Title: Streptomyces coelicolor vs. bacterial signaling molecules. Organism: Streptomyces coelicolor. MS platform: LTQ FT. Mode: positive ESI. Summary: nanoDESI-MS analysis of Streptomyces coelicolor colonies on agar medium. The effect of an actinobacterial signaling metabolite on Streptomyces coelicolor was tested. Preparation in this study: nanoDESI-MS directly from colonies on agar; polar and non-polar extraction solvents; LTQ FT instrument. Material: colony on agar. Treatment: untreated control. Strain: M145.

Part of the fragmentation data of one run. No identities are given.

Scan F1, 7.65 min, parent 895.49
408.41  8
425.59  22
427.68  7
448.41  11
453.45  11
456.59  9
467.42  23
487.62  14
540.69  7
849.68  8
855.09  4
872.23  7
875.94  100
876.86  94
877.82  77
878.91  11
880.94  10

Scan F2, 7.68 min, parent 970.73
448.63  6
464.56  6
474.41  8
478.62  9
480.54  5
486.45  6
492.77  4
504.71  6
950.83  100
951.83  53
952.58  18
953.10  16

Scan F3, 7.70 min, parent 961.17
469.41  4
481.32  7
491.59  7
494.50  6
551.64  11
896.33  6
913.50  5
915.59  6
923.68  5
924.87  14
940.85  15
941.76  100
942.99  79
943.97  12
944.68  6

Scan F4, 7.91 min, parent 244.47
114.91  6
119.94  6
128.94  7
146.92  30
155.87  17
170.92  12
181.02  19
184.98  5
198.01  5
199.97  4
209.00  6
216.07  5
217.06  13
224.97  10
226.11  46
227.07  100
228.09  14

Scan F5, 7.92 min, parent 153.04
68.89  7
70.82  12
80.86  16
82.88  6
92.89  16
94.87  9
96.93  6
105.84  10
106.92  14
107.85  5
108.90  19
109.85  12
110.86  54
111.86  25
124.91  7
128.81  17
129.75  13
133.93  9
134.94  100
140.51  11
143.31  5

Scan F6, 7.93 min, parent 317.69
129.99  5
131.88  5
147.99  5
163.05  14
166.05  4
169.92  51
189.23  6
191.04  5
200.84  5
202.01  11
203.01  6
203.93  8
242.25  12
249.18  10
256.35  61
256.93  7
259.19  7
270.90  13
271.84  10
274.41  6
289.35  6
299.10  100
300.08  64
301.06  8
302.78  4
307.51  8
308.67  5

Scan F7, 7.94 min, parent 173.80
69.92  10
90.95  5
92.85  5
95.04  5
104.80  5
112.98  8
115.89  6
116.90  18
126.94  32
127.89  16
128.89  5
129.99  13
130.93  100
131.86  52
137.93  4
144.98  23
145.95  6
149.79  10
151.06  4
154.94  23
156.03  26
156.93  5
161.24  9
164.27  14

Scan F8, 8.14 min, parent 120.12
57.78  6
58.83  22
59.82  10
71.87  8
72.86  24
73.83  84
101.84  100
102.83  11
108.35  5

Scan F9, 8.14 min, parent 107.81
59.83  12
60.94  28
78.86  100
79.76  7
88.86  47
90.88  71
92.86  58
95.36  26
97.95  14
98.53  4

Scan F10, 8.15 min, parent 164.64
106.88  11
107.90  9
117.89  8
118.90  22
119.86  22
121.01  16
121.93  27
122.89  27
132.86  5
135.90  19
136.98  8
141.01  5
142.06  4
143.13  33
144.00  4
145.96  74
146.90  100
151.77  23
152.58  22
155.03  6
155.81  5

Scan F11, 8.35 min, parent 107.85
59.89  24
60.77  26
72.04  4
78.78  89
79.95  10
86.35  4
88.75  70
90.84  34
93.00  100
95.25  19
95.88  11
98.14  12

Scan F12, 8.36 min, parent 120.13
57.84  8
58.76  22
59.82  12
71.86  8
72.92  18
73.84  84
101.80  100
102.91  8
107.46  4

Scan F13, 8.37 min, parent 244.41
114.92  10
120.01  6
129.03  7
129.99  4
146.94  38
156.03  11
167.86  4
170.94  11
175.95  8
181.08  10
197.09  5
198.15  5
209.05  6
217.04  14
224.96  23
226.04  89
227.04  100
228.08  13
234.82  5

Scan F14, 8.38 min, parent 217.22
69.94  88
95.18  5
97.96  4
120.00  64
123.09  5
140.14  6
156.83  6
171.36  6
172.03  100
174.85  11
181.25  9
188.91  52
189.48  6
198.13  20
199.21  31
200.26  7
217.31  5

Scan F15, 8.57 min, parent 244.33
106.86  5
114.88  8
119.95  10
128.99  6
146.95  27
155.86  22
167.87  6
170.90  23
174.76  17
175.91  8
176.82  9
181.10  17
185.07  6
196.99  8
197.99  6
198.93  7
209.01  6
215.08  7
215.99  7
217.00  21
224.95  43
226.04  92
227.00  100
228.10  11

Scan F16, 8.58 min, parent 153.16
68.83  10
70.80  20
80.85  22
82.85  9
92.89  24
94.88  26
96.91  10
105.88  6
106.91  24
107.87  5
108.91  32
109.86  14
110.86  53
111.84  62
124.86  16
128.83  16
129.81  21
132.24  7
133.95  13
134.91  100
135.96  6
140.84  26
141.72  4
143.33  5

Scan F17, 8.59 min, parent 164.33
80.87  26
82.98  5
88.82  6
92.96  6
94.97  12
104.82  17
105.89  12
106.87  58
107.99  11
117.06  10
118.02  7
118.88  7
119.83  33
120.89  42
121.87  20
122.97  9
131.96  11
132.89  5
134.94  24
135.92  17
136.92  4
142.84  50
144.88  100
145.95  67
146.96  30
151.61  29
152.38  9

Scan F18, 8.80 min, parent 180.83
63.75  4
80.84  4
97.97  7
118.93  6
119.93  12
120.92  6
122.86  10
124.95  4
133.91  7
134.92  12
135.83  11
136.84  5
137.92  6
138.92  10
139.90  5
144.87  7
151.98  9
153.08  10
154.08  7
156.80  9
158.87  7
159.48  5
162.02  36
162.98  100
167.91  13
168.64  6
170.92  7

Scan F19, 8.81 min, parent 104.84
57.79  47
59.81  15
83.31  25
83.92  7
85.84  74
86.83  100
92.26  87
92.97  18
101.16  12

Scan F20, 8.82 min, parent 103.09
73.88  4
81.36  30
83.87  14
84.81  11
90.27  100
91.04  24
99.10  9

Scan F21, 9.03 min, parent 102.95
73.85  4
81.32  29
83.84  15
84.81  10
90.23  100
90.89  10
91.47  5
99.11  10

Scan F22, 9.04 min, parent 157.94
73.95  6
90.81  14
96.88  7
98.87  9
101.95  34
106.81  50
110.87  23
111.93  57
112.87  62
113.89  44
114.89  9
115.84  12
116.79  26
120.94  9
128.93  4
129.91  21
138.90  100
139.86  25
140.86  15

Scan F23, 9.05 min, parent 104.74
57.83  50
59.95  18
83.48  28
85.85  62
86.78  93
92.14  100
92.69  22
93.50  5
101.14  9

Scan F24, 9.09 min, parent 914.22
708.91  5
760.00  5
776.88  25
816.04  13
817.64  5
822.91  5
829.36  5
840.31  12
844.87  100
845.66  49
846.73  24
853.50  12
866.36  7
867.09  24
867.93  39
869.06  34
869.91  5
872.05  12
872.82  5
878.99  27
879.92  24
882.05  12
884.08  22
884.86  11
889.54  17
890.32  40
890.96  11
894.82  46
895.73  70
896.65  30
897.66  16

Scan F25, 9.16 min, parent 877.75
535.00  7
575.18  7
653.99  22
660.00  7
728.09  5
729.23  13
741.18  6
741.91  19
753.22  13
763.78  12
786.55  7
788.05  15
791.32  15
795.05  12
807.99  24
808.85  67
809.86  100
814.23  15
819.23  16
821.00  6
824.73  6
829.91  5
830.96  12
833.91  5
841.86  16
844.36  6
847.04  14
854.37  26
858.00  19
858.95  62
859.91  44
860.87  41

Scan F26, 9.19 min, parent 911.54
705.68  4
730.14  6
757.77  9
773.77  100
774.77  46
804.82  10
826.81  8
841.71  54
842.73  32
843.56  11
860.82  7
863.85  79
864.87  48
876.95  6
878.41  4
881.32  4
887.04  5
887.68  4
892.77  15
893.50  5
894.04  5

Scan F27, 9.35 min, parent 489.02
177.14  6
362.17  4
376.32  5
377.35  5
404.43  6
418.38  5
419.27  5
431.36  6
453.38  11
461.45  5
469.43  9
470.37  46
471.36  100
472.43  4

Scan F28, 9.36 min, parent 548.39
511.48  6
512.45  6
513.43  5
528.60  18
529.50  70
530.54  100
531.50  21

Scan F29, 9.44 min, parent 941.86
599.14  8
697.41  8
736.20  16
776.13  12
789.68  10
792.32  9
795.31  21
796.28  23
811.09  10
821.41  12
839.53  13
852.96  8
867.41  16
868.72  13
869.73  13
870.56  14
874.59  8
875.51  20
882.13  17
892.95  10
896.34  44
897.36  10
898.55  21
904.28  11
905.55  10
906.28  15
910.22  15
912.55  12
918.65  16
920.16  20
922.31  76
922.95  59
923.62  100
924.57  94
925.47  13
928.42  8

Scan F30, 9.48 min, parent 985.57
641.99  16
643.09  14
744.36  15
795.17  23
797.09  16
813.32  19
828.09  29
839.41  24
861.69  22
872.94  26
880.77  34
884.26  15
888.27  14
898.41  13
910.30  17
911.32  15
912.09  18
912.65  23
920.53  19
925.17  16
939.98  23
940.50  32
941.61  41
942.51  38
954.34  29
954.95  19
956.65  24
962.05  19
963.00  15
963.58  29
965.52  49
966.31  90
967.01  42
967.75  100
968.49  56
969.47  43

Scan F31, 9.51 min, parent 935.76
593.08  14
731.30  10
754.18  11
763.42  11
787.83  8
788.33  18
803.11  22
803.93  15
806.41  11
807.67  13
808.50  10
820.24  14
847.15  11
860.46  10
861.69  23
862.52  34
863.39  13
864.40  12
870.08  10
876.57  32
877.39  14
878.30  8
882.78  10
886.03  12
891.26  14
892.30  13
897.97  23
906.43  19
912.04  10
913.88  23
915.78  27
916.38  61
917.30  100
917.91  50
918.45  43
919.21  32

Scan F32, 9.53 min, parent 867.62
601.17  11
610.20  10
626.48  16
685.14  8
697.26  8
701.18  29
702.10  12
718.97  19
720.26  15
721.16  18
735.15  19
736.14  14
737.23  9
739.35  13
747.40  12
749.24  8
751.32  14
752.42  10
766.25  8
776.29  11
793.33  14
794.94  9
802.23  9
807.41  27
818.16  16
822.35  20
823.36  22
824.43  12
830.24  8
831.34  10
836.46  10
837.34  13
845.05  14
848.23  100
849.36  79
850.39  54

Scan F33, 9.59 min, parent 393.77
160.04  5
161.04  13
174.06  5
174.97  27
226.09  7
230.14  20
238.08  25
239.08  22
240.06  6
252.08  44
253.09  23
254.12  5
266.07  5
278.17  7
279.19  5
280.15  7
281.14  11
292.13  9
294.22  7
295.15  43
296.17  11
306.15  10
307.13  6
309.26  5
320.21  10
321.18  5
334.21  8
335.18  7
348.19  5
360.23  17
361.24  8
375.28  12
376.30  6
377.25  100
378.24  31
379.23  16

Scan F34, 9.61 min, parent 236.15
69.86  6
109.90  41
117.90  11
137.89  13
162.05  52
162.99  8
165.90  100
166.94  9
189.94  19
191.04  6
207.07  57
208.09  8
217.09  16
218.03  8

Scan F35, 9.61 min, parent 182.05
118.89  100
119.84  7
135.94  24
136.98  13
164.96  99

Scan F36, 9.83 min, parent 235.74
69.82  6
109.88  42
117.92  14
137.93  12
162.03  52
163.01  5
165.92  100
166.90  8
189.91  18
190.98  7
207.02  61
208.06  8
217.03  17
218.01  7

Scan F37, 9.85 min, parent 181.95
118.89  85
119.87  5
135.94  24
136.95  10
164.92  100

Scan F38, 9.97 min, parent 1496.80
1136.45  4
1152.73  5
1207.73  5
1217.55  4
1218.73  4
1276.22  12
1333.27  4
1411.55  5
1422.96  9
1451.07  27
1453.42  11
1465.71  100
1466.45  31
1467.01  31
1468.32  12
1474.86  12
1478.09  6

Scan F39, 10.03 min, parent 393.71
133.99  5
160.94  15
174.99  27
175.94  4
226.04  7
230.14  17
231.11  6
238.08  29
239.04  20
240.06  5
252.06  42
253.07  24
254.08  5
266.16  4
278.07  6
280.15  9
281.11  11
292.15  9
294.20  8
295.13  42
296.11  10
306.17  11
307.11  5
308.13  6
309.13  6
320.16  9
321.17  5
334.23  9
348.21  6
360.24  18
361.26  7
375.24  14
376.29  8
377.26  100
378.27  29
379.26  36

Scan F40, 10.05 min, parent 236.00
69.86  8
109.91  42
117.89  19
137.83  12
161.99  52
163.00  6
165.96  100
166.95  10
189.97  19
191.03  5
207.06  62
208.07  8
217.04  17
218.04  8
